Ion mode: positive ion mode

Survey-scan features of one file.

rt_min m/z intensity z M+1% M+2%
0.98 673.163 3.2e1 - - -
0.98 486.028 2.0e1 - - -
1.00 460.197 4.7e1 - - -
1.00 461.209 1.6e1 - - -
1.00 537.072 1.3e1 - - -
1.00 105.110 1.3e1 - - -
1.01 261.035 2.2e1 - - -
1.01 130.084 2.1e1 - - -
1.01 429.931 1.1e1 - - -
1.01 861.113 8.1e0 - - -
1.01 495.013 3.3e1 - - -
1.02 433.019 1.9e1 - - -
1.02 102.089 1.1e1 - - -
1.03 113.966 2.4e1 - - -
1.04 247.045 3.2e1 - - -
1.04 348.062 2.8e1 - - -
1.05 230.987 1.3e1 - - -
1.05 143.033 1.1e1 - - -
1.05 305.136 1.0e1 - - -
1.05 130.968 1.0e1 - - -
1.06 233.978 1.3e1 - - -
1.06 231.969 1.2e1 - - -
1.07 185.004 2.7e1 - - -
1.07 230.996 1.5e1 - - -
1.08 315.923 9.2e0 - - -
1.10 205.953 2.8e1 - - -
1.10 305.995 1.0e1 - - -
1.10 101.025 9.7e0 - - -
1.11 322.967 4.3e1 - - -
1.11 141.956 2.5e1 - - -
1.11 229.972 1.7e1 - - -
1.11 105.105 8.7e0 - - -
1.13 147.072 1.6e1 - - -
1.14 362.997 4.3e1 - - -
1.14 129.018 1.1e1 - - -
1.15 189.033 1.7e1 - - -
1.16 143.964 1.1e1 - - -
1.18 113.961 2.5e1 - - -
1.18 193.931 1.2e1 - - -
1.19 158.959 2.5e1 - - -
1.19 277.973 7.7e0 - - -
1.20 116.073 1.1e1 - - -
1.22 130.967 2.2e1 - - -
1.22 134.050 1.1e1 - - -
1.24 158.962 2.8e1 - - -
1.24 128.953 2.3e1 - - -
1.24 127.038 1.9e1 - - -
1.24 138.049 8.0e0 - - -
1.25 397.042 1.3e1 - - -
1.26 152.055 3.9e1 - - -
1.26 365.099 2.3e1 - - -
1.26 136.066 1.3e1 - - -
1.26 114.971 9.8e0 - - -
1.27 145.962 1.6e1 - - -
1.28 460.192 2.5e1 - - -
1.29 101.022 2.1e1 - - -
1.29 406.990 1.0e1 - - -
1.29 128.032 7.6e0 - - -
1.30 130.083 6.0e1 - - -
1.30 136.060 4.7e1 - - -
1.30 112.049 2.2e1 - - -
1.30 115.037 2.0e1 - - -
1.30 439.004 1.2e1 - - -
1.31 161.088 3.3e1 - - -
1.32 124.041 1.5e1 - - -
1.32 129.014 7.1e0 - - -
1.33 128.951 2.3e1 - - -
1.33 102.086 1.1e1 - - -
1.33 193.923 8.3e0 - - -
1.34 157.013 1.7e1 - - -
1.34 186.959 1.1e1 - - -
1.35 464.001 7.1e0 - - -
1.36 169.011 5.2e1 - - -
1.37 125.024 1.4e1 - - -
1.37 247.043 9.1e0 - - -
1.38 307.030 1.3e1 - - -
1.39 203.051 8.1e0 - - -
1.40 222.055 8.7e0 - - -
1.40 189.034 1.2e1 - - -
1.40 114.971 8.4e0 - - -
1.41 128.952 2.2e1 - - -
1.41 123.051 8.1e0 - - -
1.44 104.054 2.7e1 - - -
1.44 305.992 7.6e0 - - -
1.45 115.041 1.4e1 - - -
1.45 117.937 9.1e0 - - -
1.45 308.083 1.4e1 - - -
1.46 338.089 4.7e1 - - -
1.46 227.014 4.6e1 - - -
1.46 247.132 2.5e1 - - -
1.46 243.989 1.6e1 - - -
1.47 113.021 6.3e1 - - -
1.47 222.059 5.7e1 - - -
1.47 405.981 5.3e1 - - -
1.48 185.006 3.1e1 - - -
1.48 405.970 2.6e1 - - -
1.48 435.972 1.9e1 - - -
1.48 104.104 1.7e1 - - -
1.48 514.126 1.6e1 - - -
1.48 347.968 1.4e1 - - -
1.48 644.177 1.0e1 - - -
1.49 409.019 5.2e1 - - -
1.49 348.072 3.4e1 - - -
1.49 189.124 3.0e1 - - -
1.49 277.037 2.3e1 - - -
1.49 148.057 1.9e1 - - -
1.49 140.008 1.5e1 - - -
1.50 201.955 3.2e1 - - -
1.50 215.013 3.2e1 - - -
1.50 287.978 3.1e1 - - -
1.50 263.959 2.9e1 - - -
1.50 248.033 2.1e1 - - -
1.50 175.110 1.5e1 - - -
1.50 682.888 1.3e1 - - -
1.51 335.939 3.6e1 - - -
1.51 346.128 3.1e1 - - -
1.51 230.149 1.0e1 - - -
1.52 188.092 1.7e1 - - -
1.52 360.143 1.2e1 - - -
1.52 115.038 8.1e0 - - -
1.55 120.068 9.1e0 - - -
1.56 130.963 1.9e1 - - -
1.56 113.963 3.4e1 - - -
1.57 141.959 5.7e1 - - -
1.58 130.048 4.7e1 - - -
1.58 143.025 7.7e0 - - -
1.59 130.968 2.9e1 - - -
1.60 514.126 2.4e1 - - -
1.60 538.125 1.5e1 - - -
1.60 145.953 9.8e0 - - -
1.60 261.051 9.1e0 - - -
1.62 643.162 4.4e1 - - -
1.62 182.081 2.0e1 - - -
1.63 323.084 2.9e1 - - -
1.63 121.063 1.8e1 - - -
1.64 104.109 1.4e1 - - -
1.65 102.088 1.6e1 - - -
1.66 112.953 8.1e0 - - -
1.68 139.005 1.8e1 - - -
1.69 330.050 1.5e1 - - -
1.69 147.046 1.1e1 - - -
1.73 275.986 8.1e0 - - -
1.74 143.958 1.8e1 - - -
1.74 145.929 1.7e1 - - -
1.77 104.105 7.8e0 - - -
1.78 130.967 2.7e1 - - -
1.78 117.937 1.6e1 - - -
1.78 114.973 8.6e0 - - -
1.79 111.027 1.0e1 - - -
1.81 102.097 1.1e1 - - -
1.85 229.153 4.7e1 - - -
1.86 119.048 5.0e1 - - -
1.87 130.048 5.6e1 - - -
1.87 666.058 5.2e1 - - -
1.87 298.563 4.1e1 - - -
1.87 275.564 2.7e1 - - -
1.87 409.079 2.1e1 - - -
1.88 614.143 4.6e1 - - -
1.88 538.123 4.5e1 - - -
1.88 166.058 4.2e1 - - -
1.88 215.976 1.3e1 - - -
1.88 276.059 9.1e0 - - -
1.88 117.938 8.1e0 - - -
1.89 152.057 3.0e1 - - -
1.89 241.152 3.8e1 - - -
1.90 247.127 1.9e1 - - -
1.90 549.240 1.0e1 - - -
1.92 170.045 4.0e1 - - -
1.92 142.050 2.1e1 - - -
1.92 114.971 9.1e0 - - -
1.94 169.012 2.8e1 - - -
1.95 102.092 2.1e1 - - -
1.97 128.953 3.6e1 - - -
1.98 158.004 1.1e1 - - -
1.99 186.957 1.5e1 - - -
2.00 169.006 8.1e0 - - -
2.03 288.199 2.0e1 - - -
2.04 284.098 6.0e1 - - -
2.04 133.106 5.9e1 - - -
2.05 193.127 1.2e1 - - -
2.07 130.048 8.1e0 - - -
2.08 114.971 1.3e1 - - -
2.08 115.967 1.1e1 - - -
2.08 171.112 8.1e0 - - -
2.10 143.118 1.0e1 - - -
2.12 114.974 1.2e1 - - -
2.13 186.953 2.2e1 - - -
2.14 307.069 1.8e1 - - -
2.15 158.961 6.3e1 - - -
2.15 112.964 9.6e0 - - -
2.17 128.949 3.3e1 - - -
2.18 261.143 5.3e1 - - -
2.19 113.964 6.0e1 - - -
2.19 100.507 7.1e0 - - -
2.21 568.133 1.4e1 - - -
2.22 150.057 1.2e1 - - -
2.22 117.934 1.5e1 - - -
2.24 130.966 3.8e1 - - -
2.25 137.065 7.8e0 - - -
2.26 151.089 1.3e1 - - -
